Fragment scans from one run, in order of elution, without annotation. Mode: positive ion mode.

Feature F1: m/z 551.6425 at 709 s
MZ | Height
508.789 | 100
549.591 | 43
509.800 | 38
482.495 | 37
215.183 | 36
279.056 | 30
481.491 | 29
549.687 | 28
329.349 | 27
485.516 | 26
430.510 | 25
496.807 | 24
125.161 | 23
278.252 | 23
499.490 | 23
465.748 | 23
509.853 | 23
301.311 | 22
321.302 | 22
353.318 | 22
492.700 | 22
104.124 | 21
288.283 | 21
240.218 | 21
217.029 | 20
309.193 | 20
376.115 | 20
411.923 | 20
501.734 | 20
464.741 | 20
485.578 | 20
519.609 | 20
549.736 | 20

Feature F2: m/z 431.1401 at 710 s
MZ | Height
227.060 | 100
159.041 | 21
429.524 | 15
429.483 | 7
365.363 | 6
228.061 | 6
429.444 | 5
428.457 | 5
295.083 | 5
321.016 | 5
362.876 | 4
307.342 | 4
229.071 | 4
313.358 | 4
415.452 | 4
130.048 | 3
266.091 | 3
405.218 | 3
310.904 | 3
122.154 | 3
139.141 | 3
161.103 | 3
226.896 | 3
239.266 | 3
289.315 | 3
184.983 | 3
370.413 | 3
331.343 | 3
384.408 | 3
51.983 | 3
390.449 | 3
409.431 | 3
229.949 | 3
301.332 | 3
364.098 | 3

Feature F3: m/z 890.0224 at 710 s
MZ | Height
611.542 | 100
575.542 | 69
551.493 | 52
887.993 | 45
612.546 | 32
610.534 | 26
576.546 | 24
515.497 | 21
552.503 | 21
227.062 | 20
593.561 | 19
473.456 | 17
613.564 | 16
257.214 | 15
516.498 | 15
594.568 | 15
577.557 | 15
469.531 | 13
595.548 | 13
609.551 | 13
420.429 | 12
497.806 | 12
612.751 | 12
575.606 | 11
613.697 | 11
528.398 | 11
407.448 | 11
325.296 | 11
455.539 | 11
465.469 | 11
555.723 | 10
844.210 | 10
487.478 | 10
316.264 | 10
480.452 | 10
246.062 | 10

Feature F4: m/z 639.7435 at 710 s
MZ | Height
569.590 | 100
571.706 | 68
418.167 | 58
417.465 | 55
227.067 | 53
586.139 | 49
277.291 | 48
301.325 | 48
269.097 | 45
637.705 | 43
622.871 | 42
437.359 | 41
418.464 | 39
287.278 | 38
417.370 | 38
435.388 | 38
553.647 | 37
371.349 | 36
534.826 | 36
402.127 | 35
574.784 | 35
573.765 | 34
575.812 | 34
637.814 | 34
348.056 | 33
437.143 | 33
474.486 | 33
570.605 | 33
432.147 | 33
437.387 | 33
520.831 | 33
522.604 | 33
564.285 | 33
186.176 | 32
394.359 | 32
636.816 | 32

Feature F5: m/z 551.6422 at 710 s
MZ | Height
508.786 | 100
509.792 | 44
549.721 | 44
243.234 | 35
482.480 | 30
127.099 | 24
218.230 | 19
492.796 | 19
186.178 | 19
188.152 | 19
313.330 | 19
315.267 | 19
233.283 | 18
549.133 | 18
142.127 | 18
199.188 | 18
520.586 | 18
236.232 | 17
334.105 | 17
485.521 | 17
122.151 | 17
259.232 | 17
346.062 | 17
534.725 | 17

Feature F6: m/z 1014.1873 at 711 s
MZ | Height
735.795 | 100
227.061 | 77
737.545 | 69
244.062 | 67
632.678 | 53
632.635 | 48
616.636 | 47
606.190 | 47
1012.427 | 41
218.230 | 39
469.574 | 39
266.097 | 38
379.202 | 37
884.224 | 36
242.169 | 33
274.277 | 33
370.306 | 33
437.346 | 32
138.082 | 31
233.268 | 31
431.123 | 31
506.462 | 31
578.728 | 31
601.741 | 31
677.470 | 31
363.111 | 31
505.660 | 31
536.701 | 31
635.716 | 31
714.789 | 30
742.279 | 30
903.029 | 30
463.188 | 29
741.591 | 29
960.070 | 29
444.383 | 28

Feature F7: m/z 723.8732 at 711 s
MZ | Height
499.484 | 100
611.664 | 42
419.480 | 40
500.486 | 31
612.667 | 16
420.479 | 14
685.763 | 8
227.057 | 6
401.462 | 6
481.465 | 6
591.609 | 5
502.493 | 5
501.487 | 5
721.865 | 4
721.830 | 4
301.324 | 3
122.152 | 3
721.723 | 3
720.171 | 3
557.136 | 3
613.665 | 3
516.130 | 3
721.919 | 3
358.412 | 3
175.219 | 2
363.095 | 2
714.901 | 2
444.476 | 2
679.415 | 2
543.185 | 2
611.323 | 2
452.487 | 2

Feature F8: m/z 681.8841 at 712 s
MZ | Height
678.877 | 100
150.198 | 81
363.110 | 81
613.655 | 66
619.722 | 59
679.729 | 56
328.278 | 51
371.360 | 51
312.095 | 49
616.669 | 48
173.205 | 47
269.215 | 47
645.696 | 47
679.779 | 47
380.090 | 43
678.766 | 42
335.380 | 39
373.142 | 39
426.437 | 39
433.651 | 39
257.230 | 38
261.229 | 38
456.998 | 38
617.816 | 37
227.061 | 36
615.735 | 36
662.799 | 36
669.816 | 36
135.064 | 35
205.255 | 35
266.090 | 35
680.281 | 35
416.493 | 34
428.494 | 34
618.832 | 34
638.630 | 34

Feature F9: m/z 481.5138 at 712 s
MZ | Height
441.511 | 100
442.511 | 44
417.399 | 37
149.095 | 36
209.137 | 36
446.504 | 34
463.475 | 31
413.157 | 29
479.563 | 29
159.046 | 29
325.231 | 28
397.432 | 28
289.217 | 26
189.106 | 25
380.315 | 25
440.469 | 24
442.544 | 24
289.288 | 23
479.482 | 23
391.428 | 21
438.682 | 18

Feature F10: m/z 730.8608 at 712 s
MZ | Height
728.815 | 100
727.810 | 89
728.355 | 42
659.871 | 25
431.129 | 21
729.054 | 21
671.914 | 18
273.815 | 18
477.456 | 17
728.033 | 17
438.473 | 16
209.134 | 16
523.346 | 16
311.324 | 16
540.544 | 16
705.784 | 16
529.538 | 15
595.801 | 15
279.329 | 15
561.391 | 15
227.061 | 15
479.532 | 15
660.659 | 15
728.218 | 15
251.282 | 14
303.312 | 14
474.472 | 14
494.802 | 14
592.715 | 14
664.824 | 14
233.098 | 14
390.453 | 14
597.293 | 14
661.662 | 14
729.359 | 14
159.043 | 13

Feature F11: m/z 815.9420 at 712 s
MZ | Height
814.038 | 100
813.917 | 74
227.060 | 48
701.766 | 47
813.964 | 45
201.057 | 35
477.556 | 34
266.089 | 30
365.246 | 30
431.109 | 29
748.871 | 29
363.113 | 28
535.518 | 28
271.279 | 28
204.165 | 26
585.749 | 26
681.128 | 26
159.038 | 26
495.478 | 26
151.136 | 25
265.311 | 25
436.486 | 25
494.801 | 25
516.132 | 25
671.279 | 25
812.941 | 25
312.070 | 25
677.176 | 25
671.852 | 24
215.230 | 23
613.214 | 23
657.683 | 23
710.783 | 23
375.425 | 23
457.055 | 23
491.062 | 23

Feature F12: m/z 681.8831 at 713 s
MZ | Height
679.781 | 100
678.799 | 76
431.114 | 69
244.056 | 63
494.805 | 56
159.038 | 53
617.797 | 49
359.197 | 46
613.638 | 46
355.432 | 44
448.167 | 44
380.104 | 41
677.813 | 40
679.737 | 37
537.592 | 37
321.010 | 36
409.416 | 36
456.250 | 36
421.434 | 35
381.317 | 34
209.140 | 34
305.305 | 34
165.163 | 33
196.227 | 33
331.394 | 33
344.140 | 33
615.642 | 33
325.239 | 32
541.632 | 32
606.712 | 32
680.147 | 32
544.745 | 31

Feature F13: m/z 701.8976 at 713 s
MZ | Height
431.119 | 100
227.061 | 80
363.097 | 48
159.037 | 41
567.161 | 34
499.149 | 33
699.817 | 30
700.265 | 23
570.367 | 22
491.425 | 18
598.827 | 17
670.785 | 17
401.390 | 16
699.874 | 16
546.762 | 16
345.318 | 16
434.509 | 16
698.738 | 16
376.375 | 15
432.125 | 15
525.479 | 15
533.553 | 15
146.174 | 15
364.102 | 15
360.390 | 15
135.068 | 14
199.151 | 14
699.734 | 14
160.047 | 14
229.067 | 14
698.853 | 14
699.780 | 14
700.186 | 14
350.407 | 14
575.662 | 14
380.470 | 13

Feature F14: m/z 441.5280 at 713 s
MZ | Height
439.456 | 100
439.685 | 70
215.160 | 56
372.366 | 54
299.312 | 52
371.326 | 48
438.449 | 41
399.200 | 40
205.232 | 38
371.353 | 38
369.362 | 35
438.713 | 35
208.987 | 34
317.238 | 34
439.495 | 26

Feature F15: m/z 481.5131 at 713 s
MZ | Height
441.510 | 100
274.089 | 90
233.098 | 70
316.310 | 70
232.746 | 66
209.166 | 63
209.134 | 61
193.084 | 59
275.293 | 58
462.666 | 58
479.663 | 58
459.952 | 55
153.156 | 54
246.065 | 54
293.242 | 54
478.409 | 54
192.013 | 52
297.222 | 52
418.420 | 52
479.499 | 52
250.181 | 48
442.505 | 42

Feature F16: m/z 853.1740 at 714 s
MZ | Height
755.943 | 100
756.945 | 30
549.749 | 23
207.199 | 14
501.596 | 13
840.074 | 10
571.742 | 10
227.060 | 8
499.581 | 8
309.350 | 7
585.723 | 7
573.681 | 7
571.633 | 6
502.597 | 6
629.741 | 6
697.842 | 6
849.882 | 6
237.227 | 6
305.279 | 6
643.789 | 6
727.944 | 5
333.321 | 5
669.783 | 5
769.956 | 5
650.240 | 5
109.149 | 5
489.578 | 5
613.696 | 5
208.200 | 5
546.730 | 4
567.160 | 4
316.371 | 4
397.456 | 4
560.672 | 4
583.714 | 4
337.304 | 4

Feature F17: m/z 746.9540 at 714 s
MZ | Height
709.722 | 100
710.727 | 34
711.725 | 15
693.681 | 8
701.845 | 5
695.688 | 4
709.653 | 4
653.626 | 3
745.184 | 3
681.859 | 3
683.776 | 3
351.291 | 3
226.168 | 2
244.062 | 2
585.991 | 2
337.300 | 2
217.217 | 2
225.863 | 2
597.478 | 2
441.515 | 2
221.150 | 2
709.837 | 2
743.783 | 2
200.068 | 2
353.297 | 2
448.108 | 2
541.169 | 2
351.250 | 2
421.495 | 2
608.768 | 2
623.573 | 2
745.043 | 2
161.207 | 2
380.093 | 2
611.196 | 2
683.904 | 2

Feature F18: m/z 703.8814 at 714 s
MZ | Height
701.870 | 100
227.060 | 26
431.122 | 26
702.344 | 18
363.102 | 11
701.732 | 8
295.082 | 5
700.922 | 5
563.611 | 5
159.037 | 4
499.141 | 4
633.820 | 3
702.119 | 3
700.820 | 3
567.158 | 3
639.727 | 3
190.211 | 3
301.350 | 3
568.161 | 3
429.108 | 3
597.668 | 3
491.151 | 3
206.174 | 3
413.197 | 3
504.163 | 3
445.500 | 3
568.667 | 3
664.778 | 3
171.126 | 3
301.291 | 3
315.147 | 3
376.421 | 3
568.301 | 3
503.198 | 3
623.836 | 3
207.233 | 3

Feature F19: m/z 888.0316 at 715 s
MZ | Height
611.544 | 100
575.542 | 94
515.493 | 51
612.557 | 39
516.500 | 36
576.542 | 30
609.559 | 30
577.536 | 27
551.499 | 27
227.059 | 26
473.462 | 24
494.808 | 21
885.983 | 18
870.976 | 17
883.988 | 17
593.561 | 17
885.245 | 16
547.536 | 16
607.537 | 16
552.489 | 15
884.129 | 15
550.524 | 14
217.205 | 14
487.478 | 14
479.799 | 13
610.542 | 13
198.068 | 13
461.917 | 13
608.557 | 12
885.099 | 12
825.986 | 12
884.933 | 12
615.997 | 11
654.632 | 11
451.684 | 11
886.110 | 11

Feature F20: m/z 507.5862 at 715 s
MZ | Height
437.438 | 100
492.718 | 96
441.529 | 60
391.398 | 55
505.568 | 47
233.090 | 45
410.044 | 44
389.360 | 42
438.481 | 42
492.808 | 42
505.070 | 42
437.355 | 40
493.717 | 40
505.410 | 40
341.365 | 39
437.172 | 38
493.786 | 38
227.064 | 36
301.232 | 36
475.710 | 36

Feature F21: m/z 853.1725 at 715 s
MZ | Height
755.941 | 100
756.947 | 23
549.752 | 18
499.577 | 16
207.196 | 14
501.595 | 11
840.080 | 7
546.733 | 6
500.577 | 4
613.708 | 4
627.734 | 4
720.192 | 4
757.952 | 4
159.038 | 4
550.756 | 4
697.836 | 4
463.527 | 4
850.969 | 4
227.059 | 4
291.336 | 4
850.082 | 4
756.121 | 4
165.168 | 3
389.451 | 3
545.730 | 3
685.860 | 3
641.788 | 3
644.809 | 3
478.566 | 3
516.140 | 3
841.083 | 3
266.088 | 3
491.526 | 3
561.710 | 3
670.785 | 3
572.744 | 3

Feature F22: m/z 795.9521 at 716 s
MZ | Height
675.657 | 100
735.693 | 92
736.699 | 52
676.659 | 40
737.696 | 19
677.661 | 14
354.386 | 12
678.669 | 10
653.666 | 7
792.772 | 5
792.695 | 5
793.733 | 5
315.079 | 4
793.853 | 4
326.340 | 4
792.737 | 4
377.378 | 4
769.376 | 4
329.853 | 4
727.634 | 4
127.071 | 3
318.364 | 3
661.645 | 3
227.010 | 3
227.192 | 3
249.995 | 3
481.424 | 3
327.342 | 3
359.323 | 3
747.027 | 3
656.682 | 3
147.118 | 3
389.346 | 3
533.627 | 3
677.464 | 3
370.980 | 3

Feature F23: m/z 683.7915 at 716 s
MZ | Height
149.082 | 100
681.539 | 70
681.698 | 69
680.727 | 66
613.488 | 58
355.172 | 56
615.495 | 55
614.629 | 51
333.230 | 50
313.342 | 49
385.258 | 48
494.684 | 46
545.450 | 44
550.453 | 44
617.680 | 44
216.977 | 43
221.134 | 43
488.998 | 43
640.944 | 43
298.353 | 42
413.001 | 42
445.230 | 42
108.106 | 41
266.022 | 41
310.076 | 41
426.306 | 41
223.138 | 40
615.628 | 40
215.141 | 39
379.968 | 39
653.295 | 39
679.787 | 39
174.988 | 38
255.236 | 38
657.707 | 38
680.873 | 38

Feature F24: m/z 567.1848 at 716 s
MZ | Height
363.012 | 100
227.005 | 92
159.001 | 88
431.018 | 60
295.013 | 44
565.469 | 29
510.679 | 29
496.454 | 23
565.613 | 23
520.704 | 22
283.354 | 21
433.104 | 20
266.032 | 20
173.119 | 19
499.073 | 18
521.402 | 18
229.119 | 17
478.654 | 17
563.770 | 17
565.505 | 17
156.988 | 17
308.264 | 16
365.010 | 16
529.947 | 16
530.652 | 16
564.753 | 16
279.259 | 16
432.017 | 16
564.646 | 16
140.176 | 15
273.210 | 15
564.604 | 15
235.167 | 15
521.694 | 15
543.644 | 15
563.669 | 15

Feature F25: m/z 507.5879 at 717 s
MZ | Height
492.597 | 100
264.331 | 85
492.666 | 52
282.352 | 49
256.324 | 44
368.310 | 22
289.287 | 18
348.230 | 18
315.230 | 17
343.165 | 16
440.260 | 16
476.412 | 16
228.279 | 15
305.044 | 15
316.355 | 15
301.240 | 15
423.210 | 15
463.473 | 15
504.373 | 15
227.010 | 15
437.337 | 15
441.275 | 15
265.332 | 14
284.075 | 14
442.208 | 14
475.540 | 14
505.884 | 14
421.317 | 14

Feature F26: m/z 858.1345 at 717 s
MZ | Height
755.580 | 100
756.585 | 50
757.585 | 22
499.340 | 12
501.352 | 12
839.676 | 11
571.469 | 11
549.487 | 8
207.099 | 8
291.191 | 6
573.376 | 6
500.344 | 6
389.267 | 5
572.467 | 4
643.479 | 4
854.631 | 4
479.373 | 4
550.490 | 4
769.597 | 4
630.436 | 4
208.104 | 3
726.584 | 3
503.352 | 3
447.345 | 3
447.268 | 3
758.597 | 3
587.427 | 3
601.440 | 3
629.439 | 3
574.373 | 3
362.921 | 3
697.497 | 3
795.531 | 3
797.623 | 3
855.737 | 3
855.665 | 3

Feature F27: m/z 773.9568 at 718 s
MZ | Height
354.299 | 100
771.490 | 73
355.303 | 35
771.566 | 35
386.275 | 32
713.530 | 24
312.285 | 21
326.250 | 19
715.536 | 19
497.305 | 18
226.951 | 12
634.872 | 12
158.965 | 11
345.256 | 11
344.255 | 10
498.896 | 10
430.916 | 10
495.557 | 10
770.674 | 10
388.271 | 9
385.961 | 9
459.274 | 9
117.050 | 9
151.869 | 8
344.288 | 8
362.927 | 8
654.521 | 8
370.274 | 8
519.279 | 8
599.536 | 8
147.116 | 7
417.975 | 7
566.897 | 7
369.214 | 7
463.351 | 7
208.174 | 7

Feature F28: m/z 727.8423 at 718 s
MZ | Height
724.497 | 100
685.436 | 83
499.240 | 64
686.439 | 60
226.952 | 55
612.367 | 54
420.277 | 53
474.259 | 53
500.100 | 42
119.087 | 40
687.420 | 38
200.958 | 37
725.476 | 35
129.051 | 34
300.963 | 34
501.250 | 34
681.471 | 34
547.395 | 33
569.317 | 33
368.232 | 32
239.269 | 31
590.505 | 31
594.995 | 31
724.568 | 31
682.495 | 31
373.159 | 30
524.834 | 30
725.390 | 29
182.075 | 29
298.917 | 28
500.253 | 28
659.572 | 28
685.699 | 28
720.532 | 28
191.111 | 27
254.882 | 27

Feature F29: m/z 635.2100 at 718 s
MZ | Height
226.950 | 100
362.926 | 92
158.964 | 74
569.320 | 55
430.914 | 51
294.938 | 39
498.903 | 35
633.423 | 31
363.923 | 25
227.960 | 25
632.532 | 21
364.930 | 21
133.090 | 19
570.324 | 19
631.518 | 19
282.315 | 18
329.044 | 18
356.699 | 18
166.120 | 17
291.203 | 17
330.239 | 17
111.111 | 16
222.154 | 16
312.293 | 16
431.922 | 16
465.229 | 16
129.983 | 16
353.205 | 16
491.281 | 16
211.170 | 16
355.298 | 16
486.398 | 16
261.223 | 15
520.595 | 15
172.110 | 15
632.261 | 15

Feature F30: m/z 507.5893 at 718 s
MZ | Height
437.239 | 100
492.473 | 96
256.262 | 90
492.556 | 87
493.480 | 76
264.271 | 72
282.314 | 72
270.314 | 64
284.295 | 64
258.276 | 63
505.329 | 50
438.244 | 45
442.306 | 45
307.146 | 43
267.141 | 42
500.892 | 41
354.374 | 40
257.266 | 40
295.247 | 38
337.130 | 38
95.098 | 37
294.311 | 37
360.217 | 37
464.516 | 37
477.244 | 37
300.984 | 36
329.936 | 36
211.245 | 35
485.336 | 35
296.284 | 34
305.168 | 34
439.241 | 34
246.118 | 34
505.557 | 34
313.329 | 33
505.404 | 33

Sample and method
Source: Cyanobacteria
MS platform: maXis
Preparation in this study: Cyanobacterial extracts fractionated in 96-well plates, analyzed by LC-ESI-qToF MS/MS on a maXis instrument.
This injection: method: LC-ESI-qToF MS/MS, maXis
Title: Cyanobacteria
